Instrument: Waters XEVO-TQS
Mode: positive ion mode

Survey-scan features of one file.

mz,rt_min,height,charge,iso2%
158.681,0.26,4.1e6,-,-
209.885,0.37,3.1e6,-,-
336.743,0.44,3.1e6,-,-
118.229,0.50,3.3e6,-,-
345.640,0.55,3.1e6,-,-
159.065,0.60,3.6e6,-,-
242.975,0.60,3.4e6,-,-
158.937,0.65,3.7e6,-,-
142.615,0.65,3.4e6,-,-
307.237,0.65,3.2e6,-,-
147.160,0.71,3.8e6,-,-
164.633,0.71,3.4e6,-,-
142.999,0.76,4.2e6,-,-
216.157,0.81,3.4e6,-,-
310.181,0.81,3.3e6,-,-
361.897,0.81,3.1e6,-,-
164.761,0.86,3.9e6,-,-
252.512,0.92,3.3e6,-,-
228.638,0.92,3.3e6,-,-
168.025,0.92,3.3e6,-,-
210.077,1.02,4.0e6,-,-
184.731,1.08,3.8e6,-,-
345.000,1.08,3.5e6,-,-
312.421,1.08,2.9e6,-,-
186.523,1.13,3.8e6,-,-
363.817,1.13,3.3e6,-,-
216.797,1.18,4.2e6,-,-
337.127,1.18,4.0e6,-,-
149.912,1.18,3.5e6,-,-
336.999,1.23,3.9e6,-,-
182.299,1.23,3.4e6,-,-
121.814,1.29,4.3e6,-,-
368.233,1.29,3.9e6,-,-
154.520,1.29,3.4e6,-,-
200.348,1.29,3.1e6,-,-
202.268,1.39,3.8e6,-,-
337.063,1.39,3.7e6,-,-
122.134,1.39,3.6e6,-,-
165.017,1.44,4.3e6,-,-
141.207,1.44,4.2e6,-,-
200.284,1.44,4.2e6,-,-
361.705,1.44,4.1e6,-,-
336.871,1.44,4.0e6,-,-
346.216,1.44,3.8e6,-,-
182.555,1.44,3.8e6,-,-
209.885,1.44,3.6e6,-,-
279.074,1.50,4.1e6,-,-
217.053,1.50,4.1e6,-,-
158.681,1.50,4.0e6,-,-
139.287,1.50,3.9e6,-,-
333.863,1.50,3.8e6,-,-
367.849,1.50,3.7e6,-,-
140.375,1.50,3.3e6,-,-
216.989,1.55,4.2e6,-,-
216.093,1.55,4.2e6,-,-
216.733,1.55,3.7e6,-,-
361.897,1.55,3.6e6,-,-
164.761,1.60,4.3e6,-,-
278.946,1.60,4.0e6,-,-
159.065,1.60,4.0e6,-,-
336.807,1.60,3.6e6,-,-
172.634,1.66,4.2e6,-,-
333.735,1.66,4.1e6,-,-
164.953,1.66,4.0e6,-,-
305.444,1.66,3.8e6,-,-
173.146,1.66,3.7e6,-,-
268.898,1.66,3.5e6,-,-
181.595,1.71,4.1e6,-,-
232.479,1.71,4.1e6,-,-
422.062,1.71,4.0e6,-,-
268.962,1.71,3.9e6,-,-
385.003,1.71,3.9e6,-,-
166.169,1.71,3.9e6,-,-
369.898,1.71,3.8e6,-,-
421.870,1.76,4.3e6,-,-
172.826,1.76,4.2e6,-,-
215.837,1.76,4.0e6,-,-
334.375,1.76,3.9e6,-,-
278.882,1.76,3.8e6,-,-
184.795,1.81,3.1e6,-,-
422.126,1.92,4.3e6,-,-
422.382,2.02,2.1e6,-,-
368.041,2.08,2.8e6,-,-
179.354,2.18,3.4e6,-,-
98.132,2.18,1.9e6,-,-
395.308,2.29,2.2e6,-,-
395.244,2.29,2.0e6,-,-
279.330,2.29,1.3e6,-,-
179.802,2.29,1.2e6,-,-
337.127,2.34,1.9e6,-,-
395.116,2.39,2.8e6,-,-
394.732,2.39,2.7e6,-,-
394.604,2.39,2.6e6,-,-
394.860,2.39,2.5e6,-,-
336.743,2.39,2.1e6,-,-
394.540,2.45,2.3e6,-,-
162.329,2.45,1.6e6,-,-
104.084,2.45,1.4e6,-,-
336.615,2.50,1.8e6,-,-
146.584,2.50,1.7e6,-,-
144.024,2.55,2.1e6,-,-
178.458,2.60,4.0e6,-,-
163.737,2.60,3.0e6,-,-
118.806,2.66,4.1e6,-,-
118.742,2.66,3.5e6,-,-
133.911,2.66,3.3e6,-,-
144.152,2.66,2.4e6,-,-
134.103,2.71,4.1e6,-,-
133.975,2.71,3.6e6,-,-
267.873,2.71,3.4e6,-,-
162.201,2.71,3.2e6,-,-
133.719,2.71,2.8e6,-,-
133.847,2.71,2.7e6,-,-
134.231,2.71,2.7e6,-,-
133.783,2.71,2.6e6,-,-
144.088,2.71,2.1e6,-,-
134.295,2.71,1.9e6,-,-
143.896,2.71,1.8e6,-,-
141.015,2.71,1.8e6,-,-
157.273,2.71,1.7e6,-,-
146.712,2.71,1.6e6,-,-
118.678,2.76,4.1e6,-,-
163.865,2.76,3.8e6,-,-
164.121,2.76,3.6e6,-,-
134.039,2.76,3.6e6,-,-
119.318,2.76,3.5e6,-,-
163.929,2.76,3.2e6,-,-
164.185,2.76,3.1e6,-,-
163.609,2.76,3.1e6,-,-
134.167,2.76,3.1e6,-,-
162.265,2.76,3.1e6,-,-
270.050,2.76,2.9e6,-,-
269.730,2.76,2.7e6,-,-
140.823,2.76,2.6e6,-,-
269.602,2.76,2.4e6,-,-
268.001,2.76,2.4e6,-,-
269.922,2.76,2.3e6,-,-
174.490,2.76,2.2e6,-,-
143.639,2.76,2.0e6,-,-
394.668,2.76,1.9e6,-,-
163.545,2.76,1.9e6,-,-
161.497,2.82,3.4e6,-,-
298.084,2.82,2.8e6,-,-
164.057,2.82,2.7e6,-,-
163.673,2.82,2.6e6,-,-
267.745,2.82,2.6e6,-,-
267.681,2.82,2.5e6,-,-
118.613,2.82,2.3e6,-,-
267.937,2.82,2.1e6,-,-
158.809,2.82,2.0e6,-,-
142.231,2.82,1.6e6,-,-
146.968,2.82,1.6e6,-,-
179.738,2.82,1.5e6,-,-
146.904,2.82,1.5e6,-,-
215.773,2.82,1.3e6,-,-
163.801,2.87,3.3e6,-,-
201.884,2.87,3.0e6,-,-
202.268,2.87,2.7e6,-,-
278.626,2.87,2.7e6,-,-
181.403,2.87,2.6e6,-,-
297.764,2.87,2.4e6,-,-
143.960,2.87,2.3e6,-,-
140.951,2.87,2.1e6,-,-
298.148,2.87,1.6e6,-,-
198.364,2.87,1.4e6,-,-
262.433,2.92,4.1e6,-,-
165.145,2.92,4.1e6,-,-
199.388,2.92,3.8e6,-,-
344.488,2.92,3.7e6,-,-
344.744,2.92,3.4e6,-,-
165.273,2.92,3.3e6,-,-
263.201,2.92,3.2e6,-,-
124.054,2.92,3.2e6,-,-
144.536,2.92,3.1e6,-,-
123.670,2.92,3.1e6,-,-
181.851,2.92,3.0e6,-,-
201.820,2.92,2.9e6,-,-
201.756,2.92,2.8e6,-,-
180.378,2.92,2.7e6,-,-
124.246,2.92,2.4e6,-,-
154.776,2.92,2.3e6,-,-
155.032,2.92,2.1e6,-,-
262.369,2.92,2.1e6,-,-
176.858,2.92,2.0e6,-,-
183.195,2.92,1.7e6,-,-
165.977,2.92,1.6e6,-,-
160.089,2.97,4.3e6,-,-
128.662,2.97,4.3e6,-,-
164.697,2.97,4.2e6,-,-
159.833,2.97,4.1e6,-,-
200.412,2.97,4.0e6,-,-
174.938,2.97,4.0e6,-,-
160.281,2.97,4.0e6,-,-
183.963,2.97,4.0e6,-,-
159.769,2.97,3.8e6,-,-
200.348,2.97,3.8e6,-,-
175.066,2.97,3.8e6,-,-
183.643,2.97,3.7e6,-,-
338.919,2.97,3.7e6,-,-
174.618,2.97,3.7e6,-,-
159.641,2.97,3.6e6,-,-
202.140,2.97,3.5e6,-,-
141.527,2.97,3.5e6,-,-
184.155,2.97,3.4e6,-,-
128.470,2.97,3.2e6,-,-
158.745,2.97,3.1e6,-,-
142.103,2.97,3.1e6,-,-
280.802,2.97,3.1e6,-,-
201.948,2.97,3.0e6,-,-
252.896,2.97,2.9e6,-,-
155.096,2.97,2.8e6,-,-
158.617,2.97,2.8e6,-,-
201.692,2.97,2.8e6,-,-
297.956,2.97,2.8e6,-,-
344.872,2.97,2.8e6,-,-
338.727,2.97,2.6e6,-,-
344.936,2.97,2.6e6,-,-
345.000,2.97,2.6e6,-,-
268.065,2.97,2.6e6,-,-
297.636,2.97,2.5e6,-,-
338.791,2.97,2.5e6,-,-
344.616,2.97,2.5e6,-,-
164.505,2.97,2.5e6,-,-
338.599,2.97,2.4e6,-,-
344.680,2.97,2.4e6,-,-
252.960,2.97,2.4e6,-,-
297.828,2.97,2.3e6,-,-
158.873,2.97,2.3e6,-,-
338.983,2.97,2.3e6,-,-
159.001,2.97,2.3e6,-,-
282.915,2.97,2.2e6,-,-
140.759,2.97,2.1e6,-,-
143.703,2.97,2.0e6,-,-
202.332,2.97,2.0e6,-,-
176.986,2.97,2.0e6,-,-
140.375,2.97,2.0e6,-,-
184.283,2.97,1.9e6,-,-
358.633,2.97,1.9e6,-,-
182.875,2.97,1.9e6,-,-
184.731,2.97,1.8e6,-,-
165.785,2.97,1.7e6,-,-
344.808,3.03,4.3e6,-,-
278.818,3.03,4.1e6,-,-
174.746,3.03,4.1e6,-,-
175.130,3.03,4.0e6,-,-
175.002,3.03,4.0e6,-,-
184.091,3.03,3.9e6,-,-
200.476,3.03,3.9e6,-,-
193.948,3.03,3.8e6,-,-
202.204,3.03,3.7e6,-,-
183.579,3.03,3.7e6,-,-
160.217,3.03,3.5e6,-,-
124.182,3.03,3.4e6,-,-
174.554,3.03,3.4e6,-,-
345.064,3.03,3.3e6,-,-
202.076,3.03,3.3e6,-,-
184.219,3.03,3.3e6,-,-
344.552,3.03,3.1e6,-,-
202.012,3.03,3.1e6,-,-
128.534,3.03,3.0e6,-,-
159.513,3.03,3.0e6,-,-
345.128,3.03,3.0e6,-,-
183.707,3.03,2.8e6,-,-
159.577,3.03,2.8e6,-,-
193.755,3.03,2.6e6,-,-
175.194,3.03,2.6e6,-,-
159.129,3.03,2.6e6,-,-
158.681,3.03,2.5e6,-,-
359.657,3.03,2.4e6,-,-
250.784,3.03,2.3e6,-,-
203.036,3.03,2.2e6,-,-
176.922,3.03,2.2e6,-,-
129.238,3.03,2.2e6,-,-
344.360,3.03,2.1e6,-,-
250.848,3.03,2.1e6,-,-
328.870,3.03,2.1e6,-,-
339.047,3.03,2.0e6,-,-
252.768,3.03,1.9e6,-,-
358.953,3.03,1.7e6,-,-
166.041,3.03,1.6e6,-,-
128.598,3.08,4.3e6,-,-
129.174,3.08,3.1e6,-,-
124.310,3.08,1.8e6,-,-
268.129,3.18,1.8e6,-,-
162.265,3.18,1.7e6,-,-
304.868,3.18,1.5e6,-,-
358.889,3.18,1.3e6,-,-
269.794,3.24,2.7e6,-,-
303.716,3.24,2.5e6,-,-
367.017,3.24,2.1e6,-,-
358.761,3.24,2.0e6,-,-
250.720,3.24,1.4e6,-,-
332.903,3.29,3.1e6,-,-
422.190,3.29,1.9e6,-,-
358.505,3.29,1.9e6,-,-
268.001,3.29,1.9e6,-,-
359.081,3.29,1.8e6,-,-
305.188,3.29,1.4e6,-,-
250.976,3.29,1.3e6,-,-
179.354,3.29,1.2e6,-,-
269.858,3.34,2.4e6,-,-
267.745,3.34,2.1e6,-,-
267.681,3.34,2.0e6,-,-
269.538,3.34,1.8e6,-,-
358.569,3.34,1.7e6,-,-
367.081,3.34,1.5e6,-,-
267.425,3.34,1.2e6,-,-
360.681,3.40,2.0e6,-,-
337.063,3.40,1.7e6,-,-
395.244,3.40,1.6e6,-,-
269.666,3.40,1.5e6,-,-
253.088,3.40,1.0e6,-,-
311.909,3.40,9.6e5,-,-
361.513,3.45,1.3e6,-,-
366.697,3.45,1.3e6,-,-
366.953,3.45,1.2e6,-,-
422.126,3.50,2.5e6,-,-
267.809,3.50,2.5e6,-,-
267.617,3.50,2.2e6,-,-
358.825,3.50,1.9e6,-,-
366.761,3.50,1.8e6,-,-
253.024,3.50,1.3e6,-,-
431.919,3.50,1.2e6,-,-
250.656,3.55,2.3e6,-,-
395.116,3.55,2.1e6,-,-
394.668,3.55,2.0e6,-,-
149.784,3.55,1.5e6,-,-
492.851,3.55,1.3e6,-,-
146.968,3.55,8.8e5,-,-
394.732,3.61,2.3e6,-,-
305.252,3.61,1.9e6,-,-
394.540,3.61,1.4e6,-,-
336.935,3.61,1.4e6,-,-
361.449,3.61,1.1e6,-,-
180.186,3.61,1.0e6,-,-
394.476,3.61,9.3e5,-,-
422.446,3.61,8.4e5,-,-
408.173,3.61,7.5e5,-,-
395.052,3.66,3.7e6,-,-
304.996,3.66,1.6e6,-,-
269.986,3.66,1.5e6,-,-
361.321,3.66,1.5e6,-,-
269.410,3.66,1.1e6,-,-
421.934,3.71,2.5e6,-,-
366.505,3.71,1.6e6,-,-
422.318,3.71,1.5e6,-,-
250.464,3.71,1.0e6,-,-
395.180,3.76,2.2e6,-,-
366.825,3.76,1.8e6,-,-
251.040,3.76,1.4e6,-,-
367.209,3.76,1.2e6,-,-
250.528,3.76,1.1e6,-,-
466.225,3.76,1.0e6,-,-
147.160,3.82,6.7e5,-,-
493.107,3.87,8.7e5,-,-
336.807,3.92,1.3e6,-,-
147.096,3.92,1.2e6,-,-
337.063,3.92,1.1e6,-,-
303.652,3.92,7.8e5,-,-
360.617,3.98,1.3e6,-,-
358.441,3.98,9.5e5,-,-
396.012,3.98,8.4e5,-,-
165.209,4.08,1.0e6,-,-
163.545,4.08,8.9e5,-,-
493.043,4.08,8.5e5,-,-
253.088,4.13,1.2e6,-,-
145.176,4.13,1.1e6,-,-
150.168,4.13,1.0e6,-,-
163.865,4.19,1.1e6,-,-
251.040,4.19,8.9e5,-,-
428.910,4.19,8.7e5,-,-
278.562,4.24,1.6e6,-,-
492.915,4.24,1.1e6,-,-
465.777,4.24,9.8e5,-,-
179.866,4.24,8.1e5,-,-
304.932,4.24,6.3e5,-,-
147.032,4.29,8.3e5,-,-
270.178,4.29,7.3e5,-,-
421.998,4.34,2.2e6,-,-
118.806,4.34,1.2e6,-,-
119.126,4.34,1.1e6,-,-
361.129,4.34,7.6e5,-,-
164.249,4.34,7.0e5,-,-
341.543,4.34,6.4e5,-,-
278.498,4.34,6.3e5,-,-
493.299,4.34,6.0e5,-,-
179.162,4.40,2.2e6,-,-
179.226,4.40,1.4e6,-,-
252.896,4.40,1.4e6,-,-
164.953,4.40,1.4e6,-,-
269.410,4.40,1.2e6,-,-
358.569,4.40,1.0e6,-,-
361.065,4.40,8.7e5,-,-
336.743,4.40,6.6e5,-,-
252.832,4.45,1.1e6,-,-
252.640,4.45,9.8e5,-,-
348.072,4.45,9.6e5,-,-
179.290,4.45,8.5e5,-,-
279.138,4.50,1.5e6,-,-
118.998,4.50,1.2e6,-,-
